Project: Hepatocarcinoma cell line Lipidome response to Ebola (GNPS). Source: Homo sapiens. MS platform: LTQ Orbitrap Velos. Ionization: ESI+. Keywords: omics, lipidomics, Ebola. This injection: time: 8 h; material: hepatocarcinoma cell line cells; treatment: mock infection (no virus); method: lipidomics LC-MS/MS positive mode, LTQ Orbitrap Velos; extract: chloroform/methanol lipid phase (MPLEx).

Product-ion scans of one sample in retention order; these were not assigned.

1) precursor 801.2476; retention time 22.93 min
184.0588  100
185.0725  12
659.7334  6
782.7717  21
783.8624  6

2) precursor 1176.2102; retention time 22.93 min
878.1216  10
952.1359  21
966.0997  17
1039.1045  7
1040.1373  80
1054.2646  8
1070.2347  8
1127.1923  10
1128.2360  62
1141.2029  16
1142.3063  100
1143.9980  20
1159.3774  18
1160.3373  7

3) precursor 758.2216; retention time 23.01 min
147.0661  11
149.0452  67
221.0849  51
225.0436  31
239.0955  18
281.0517  100
285.0103  13
299.0625  92
341.0184  65
344.9775  18
355.0709  48
359.0294  62
415.0377  63
429.0895  16

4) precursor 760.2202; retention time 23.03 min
149.0450  97
184.0736  72
221.0847  58
225.0437  41
281.0515  100
283.0490  42
299.0618  84
301.0601  40
341.0183  52
343.0158  44
355.0707  43
359.0294  49
361.0261  40
417.0346  51

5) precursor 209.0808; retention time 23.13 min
139.1445  4
149.0237  95
163.1609  3
166.1666  3
167.0776  53
191.0478  100

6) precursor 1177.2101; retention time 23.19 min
638.3614  30
806.6700  36
842.9061  53
844.0857  33
1049.9055  46
1062.8455  46
1093.0933  36
1093.7166  100
1118.9863  39
1129.3108  71
1142.1912  42
1143.4042  35
1159.9836  51
1160.7408  40

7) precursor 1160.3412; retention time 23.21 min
341.1060  27
429.2979  76
503.2218  27
824.8889  44
998.8975  61
1042.6262  35
1073.4425  39
1075.7455  100
1100.0978  33
1100.9861  74
1102.0807  34
1111.6577  45
1141.8947  73
1143.0167  53

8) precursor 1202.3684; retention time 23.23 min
385.3597  57
669.6788  51
824.7886  54
851.7552  62
925.3211  58
943.8458  50
1064.0118  70
1090.2220  50
1114.5397  73
1143.9679  100
1144.7771  96
1185.0298  55
1185.8842  88
1186.8927  59

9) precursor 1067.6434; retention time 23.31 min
257.1830  4
300.2379  4
552.6435  4
695.2872  4
695.8380  4
787.3348  18
843.3950  85
844.3907  8
899.4583  96
900.4687  6
955.5212  100
956.5081  8
1011.5806  16
1052.7910  5

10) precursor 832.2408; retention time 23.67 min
149.0452  32
221.0848  46
225.0435  18
239.0955  16
266.9995  8
281.0517  44
285.0102  23
299.0624  36
341.0184  22
344.9774  9
355.0708  100
359.0293  22
400.9854  12
415.0375  22

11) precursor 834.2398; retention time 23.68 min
149.0450  49
221.0846  58
225.0435  23
239.0953  20
281.0515  47
283.0489  19
285.0101  27
299.0623  40
341.0180  22
355.0705  100
356.0708  44
357.0679  67
359.0283  19
417.0361  17

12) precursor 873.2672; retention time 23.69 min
309.3041  9
687.7086  9
689.7363  16
690.6975  11
731.7501  61
732.6956  35
813.7051  100
814.6686  42
829.7581  63
830.7756  29
837.8504  10
854.8582  17
855.6887  14
856.8236  12

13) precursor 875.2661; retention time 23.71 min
184.1128  54
550.3314  22
551.6316  20
555.3991  44
603.7083  19
677.1556  23
691.6324  55
787.8116  32
794.8426  24
815.7435  100
816.6406  76
837.9185  34
845.7103  21
857.0122  65

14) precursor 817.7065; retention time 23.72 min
184.0598  100
185.0950  23
186.0553  9
757.6989  2
774.7707  3
798.7670  3
799.8187  13

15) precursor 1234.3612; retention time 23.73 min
355.1033  60
429.2558  29
503.1688  44
504.3233  48
827.7367  48
828.8030  27
838.7857  32
1019.9233  21
1078.0388  20
1117.7347  26
1174.9358  26
1175.8480  77
1186.2288  100
1199.9523  29

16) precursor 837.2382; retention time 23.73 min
146.9822  9
632.6364  3
653.6013  4
654.6176  72
777.5960  4
778.6097  100

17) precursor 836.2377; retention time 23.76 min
146.9820  13
149.0448  12
221.0842  16
281.0515  11
283.0487  13
299.0622  9
301.0595  8
355.0698  17
356.0709  15
357.0681  28
358.0683  11
652.6017  100
653.6061  23
776.5947  26

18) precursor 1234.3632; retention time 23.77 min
429.0426  30
811.7144  30
837.7641  48
913.4531  26
918.2155  26
947.4126  39
1084.6541  30
1144.6149  33
1149.8505  34
1174.0938  62
1184.0842  32
1185.6038  46
1215.8864  100
1216.8623  36

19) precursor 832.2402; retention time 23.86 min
149.0451  20
184.0737  100
185.0774  12
221.0847  25
225.0434  11
239.0956  10
281.0515  28
285.0097  12
299.0622  20
341.0189  12
355.0708  58
359.0289  12
400.9831  6
415.0380  12

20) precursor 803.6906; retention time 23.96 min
184.0471  100
185.0399  15
186.0203  2
784.7395  20
785.7547  7
803.6943  8

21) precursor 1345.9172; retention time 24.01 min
547.5172  64
777.8879  41
789.3550  47
822.8426  57
903.5927  45
1066.0819  51
1130.6548  40
1229.8774  40
1258.1401  41
1260.7405  62
1286.0186  100
1302.2238  40
1316.3485  54
1328.5375  85

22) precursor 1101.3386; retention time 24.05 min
163.0612  4
207.0689  3
221.0850  2
223.0639  9
224.0644  2
225.0476  2
237.0797  100
238.0803  33
239.0764  21
240.0758  3
299.0635  3
311.0994  5
312.0988  3

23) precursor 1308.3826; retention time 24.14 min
355.1738  41
356.2336  36
429.2667  33
503.2775  27
1009.3917  22
1110.2250  29
1207.4993  29
1221.2953  61
1223.9823  27
1249.8409  29
1259.7462  72
1260.5447  88
1272.8749  29
1291.1198  100

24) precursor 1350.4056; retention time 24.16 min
813.6082  25
1070.5812  34
1163.8646  33
1191.6444  33
1233.4030  25
1266.1909  43
1267.0052  49
1280.7009  36
1306.0402  28
1307.3663  54
1314.2264  31
1315.9963  33
1333.2994  100
1334.1683  81

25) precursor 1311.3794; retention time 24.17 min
281.0640  36
355.1777  63
429.1803  35
504.2269  27
610.4323  25
981.8880  26
1062.1953  28
1223.0400  33
1226.6697  57
1251.0662  53
1261.6735  26
1262.4275  100
1276.4443  48
1293.1263  60

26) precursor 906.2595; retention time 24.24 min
149.0452  44
221.0849  66
225.0435  37
239.0955  24
266.9997  11
281.0517  45
285.0103  28
299.0625  40
341.0185  72
355.0709  100
359.0292  68
400.9857  18
415.0376  19
429.0894  31

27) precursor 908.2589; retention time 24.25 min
149.0452  75
221.0847  90
225.0435  53
281.0517  53
285.0100  35
299.0623  47
341.0182  71
342.0185  36
343.0161  36
355.0707  100
356.0714  44
357.0683  51
359.0292  65
361.0264  33

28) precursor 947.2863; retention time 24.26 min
103.9370  6
146.9832  5
157.9409  5
184.0736  100
438.2086  7
487.0958  6
522.3239  5
567.1006  7
567.7979  5
667.2537  7
820.9716  6
829.7330  6

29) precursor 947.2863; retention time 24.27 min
859.5348  26
861.5836  28
862.6038  25
864.8198  40
883.6911  26
886.2458  36
886.8650  47
887.6557  43
901.4666  34
910.9077  55
911.6198  28
928.8954  100
929.7578  87
930.7829  51

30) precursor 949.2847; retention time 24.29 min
515.5233  6
530.5142  7
673.6580  7
793.6758  5
837.7718  6
860.5364  5
863.8561  100
864.9345  71
873.6929  8
887.0353  6
889.1430  11
892.3517  6
905.8799  12
913.9184  7

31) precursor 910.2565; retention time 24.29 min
149.0452  87
221.0848  90
222.0849  39
225.0436  53
281.0518  48
341.0184  47
342.0187  47
343.0162  68
355.0711  67
356.0713  66
357.0683  100
359.0313  49
360.0294  41
361.0269  80

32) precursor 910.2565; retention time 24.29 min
341.0841  10
342.0023  9
343.0236  18
355.0735  32
356.0560  23
357.1002  48
358.0762  19
359.0413  17
429.0838  37
430.0748  48
431.0978  100
432.0612  45
433.0570  37
893.1672  13

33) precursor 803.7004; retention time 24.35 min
184.0830  100
574.6087  2
743.5742  3
784.8998  2
785.8412  12

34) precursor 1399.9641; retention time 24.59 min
548.4360  24
575.5261  38
576.5492  38
577.6219  22
821.4863  25
822.5083  74
823.4889  100
824.5115  64
825.5594  20
849.6654  32
850.5474  72
851.5667  82
852.5559  70
1188.1663  20

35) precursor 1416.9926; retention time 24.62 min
569.2747  57
822.4568  48
843.3636  27
849.6842  29
851.6898  27
852.6548  100
869.1364  33
1120.6375  29
1163.3632  42
1270.2189  42
1358.9299  41
1396.3389  61
1398.6584  74
1399.4680  65

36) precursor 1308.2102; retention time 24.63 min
1012.1694  2
1026.2526  3
1099.1593  3
1100.1461  13
1113.1196  2
1114.1791  9
1187.3571  11
1188.2319  41
1202.2731  4
1276.1469  100
1277.0238  2
1291.4167  7
1292.2570  18

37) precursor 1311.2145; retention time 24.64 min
1014.1233  2
1027.3069  2
1028.1567  2
1101.0260  6
1102.1848  21
1115.3068  3
1116.3064  7
1188.4932  5
1190.0289  66
1204.3206  3
1276.9794  8
1278.2284  100
1294.1252  32
1311.2041  5

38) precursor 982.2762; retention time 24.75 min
149.0450  100
221.0846  89
225.0434  62
239.0954  40
281.0515  87
282.0521  31
285.0100  38
299.0621  81
341.0182  70
343.0163  31
355.0705  72
356.0715  29
357.0678  30
359.0289  67

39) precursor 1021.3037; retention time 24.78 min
401.4175  43
431.4616  52
663.7047  100
719.8297  32
754.5978  31
806.6723  75
817.6151  47
820.7595  45
832.6122  48
833.7582  47
879.2661  36
910.7560  34
962.0438  95
979.5244  49

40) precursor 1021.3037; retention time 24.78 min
506.2831  16
663.7631  100
719.8787  20
741.5692  14
792.1496  16
871.0746  23
876.1635  24
876.8118  15
891.5790  19
920.2165  22
975.9692  20
1003.0950  13
1003.9922  45
1012.4642  16

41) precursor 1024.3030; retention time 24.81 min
280.9995  61
333.1435  81
530.4250  51
570.6168  49
835.7609  59
866.0499  65
920.7264  69
936.7999  72
939.9191  54
961.7221  100
978.0141  48
990.1954  60
1006.2061  59
1007.1907  92

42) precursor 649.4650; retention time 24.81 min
147.1173  3
189.1643  2
291.1150  2
347.1780  9
348.1812  10
385.2302  2
386.2334  3
404.2442  3
441.2930  13
442.2959  29
443.2993  7
592.4008  10
593.4047  4
649.4672  100

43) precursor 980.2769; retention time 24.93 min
147.0659  24
149.0452  90
221.0848  97
225.0437  60
239.0953  41
281.0515  100
285.0103  37
299.0618  93
341.0186  89
344.9770  21
355.0705  81
359.0288  93
415.0370  45
429.0888  24

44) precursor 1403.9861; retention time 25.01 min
576.6263  100
577.6000  48
1175.5950  45
1219.0298  31
1314.0975  26
1318.9600  25
1343.1512  37
1344.1621  80
1360.2544  43
1367.4209  35
1369.2057  33
1372.0253  32
1385.2838  79
1386.3676  66

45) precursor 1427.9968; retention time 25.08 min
575.6254  17
576.5758  37
577.5946  25
578.6774  20
822.6865  8
823.5599  15
835.5974  11
849.6985  28
850.6631  75
851.6661  100
852.6411  81
853.6725  24
879.7365  20
1410.3250  9

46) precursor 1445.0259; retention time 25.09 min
569.2366  55
849.5576  53
851.5153  100
852.6381  69
853.6302  60
867.6914  37
869.5848  51
871.6631  81
877.5685  37
878.6138  51
879.6754  65
1190.0229  51
1426.2720  55
1427.2527  98

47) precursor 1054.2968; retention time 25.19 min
149.0452  69
221.0848  89
225.0435  56
239.0954  32
266.9994  20
281.0516  87
285.0101  46
299.0623  70
341.0184  62
344.9773  20
355.0707  100
359.0292  58
400.9856  21
415.0375  36

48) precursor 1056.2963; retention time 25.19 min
149.0452  82
221.0848  100
225.0436  61
239.0953  33
281.0516  83
282.0521  23
285.0103  40
299.0624  68
341.0183  55
355.0708  92
356.0712  36
357.0683  37
359.0295  40
415.0376  23

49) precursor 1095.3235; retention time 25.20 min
504.5092  37
739.6033  44
795.6339  26
834.3408  27
885.7184  32
965.0275  31
1011.4490  41
1022.9688  31
1037.2631  51
1061.4443  43
1076.4407  60
1077.1802  32
1078.3912  100
1079.2805  74

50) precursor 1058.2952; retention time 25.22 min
149.0451  100
221.0847  90
225.0436  65
281.0516  73
283.0487  44
285.0105  45
299.0623  60
341.0195  33
343.0166  40
355.0709  71
356.0717  45
357.0690  72
359.0300  39
361.0252  34

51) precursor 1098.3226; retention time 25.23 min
666.9322  39
837.0428  36
845.5379  63
919.2157  43
926.2009  38
1041.1002  46
1054.0538  59
1056.9548  37
1062.9343  58
1076.2920  39
1079.7338  56
1080.4126  100
1081.0760  74
1082.2188  44

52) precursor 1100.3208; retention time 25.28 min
756.6516  45
802.8360  40
838.7480  39
929.5718  35
944.8068  34
997.9949  36
1040.2386  42
1040.9623  40
1055.3546  39
1063.6488  53
1074.8763  100
1078.0665  40
1081.9622  96
1083.1056  80

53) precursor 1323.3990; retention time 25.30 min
149.0444  6
223.0644  13
233.0677  4
237.0796  100
238.0804  13
239.0775  5
254.3079  5
318.3190  4
549.7507  5
557.1968  4
634.0150  4
811.0063  4
811.3128  5
864.6715  4

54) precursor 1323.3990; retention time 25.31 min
140.0486  5
143.0492  5
159.8026  4
207.0694  7
223.0638  12
237.0798  100
238.0813  16
332.8689  5
435.5169  4
765.7232  4
1020.5721  5
1119.4626  6
1179.8783  4
1240.0312  5

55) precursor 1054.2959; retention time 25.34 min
149.0450  84
221.0847  99
225.0435  70
239.0959  28
281.0516  85
285.0089  34
299.0625  72
341.0182  50
342.0190  28
355.0707  100
356.0698  48
359.0301  45
360.0300  27
415.0377  32

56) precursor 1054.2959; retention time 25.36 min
149.0452  61
221.0850  79
225.0435  48
239.0956  27
266.9995  12
281.0519  76
285.0099  36
299.0623  69
341.0185  54
344.9773  20
355.0708  100
359.0294  44
400.9846  18
415.0382  33

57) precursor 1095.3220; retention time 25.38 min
711.5766  17
911.3166  19
925.3974  23
967.0541  16
983.3101  16
1009.0869  24
1034.2555  16
1037.3536  32
1038.1943  30
1061.1981  45
1074.8964  18
1079.2024  100
1080.0835  79
1080.9363  32

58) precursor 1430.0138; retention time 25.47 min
575.6530  13
576.6506  19
577.5752  21
578.6295  35
579.6345  12
825.5708  12
849.3997  22
850.5637  50
851.5970  100
852.6461  77
853.5942  94
854.6711  56
1411.2755  20
1412.2578  33

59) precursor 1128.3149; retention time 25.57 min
149.0451  88
221.0847  100
225.0433  75
239.0953  35
281.0515  84
285.0100  51
299.0622  62
341.0181  67
342.0186  29
355.0706  92
356.0714  38
359.0290  62
360.0289  25
415.0375  27

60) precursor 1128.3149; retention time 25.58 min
149.0452  65
221.0848  91
225.0435  64
239.0954  32
266.9994  18
281.0516  82
285.0101  43
299.0623  65
341.0184  71
355.0708  100
359.0292  66
400.9855  26
415.0376  30
429.0895  19
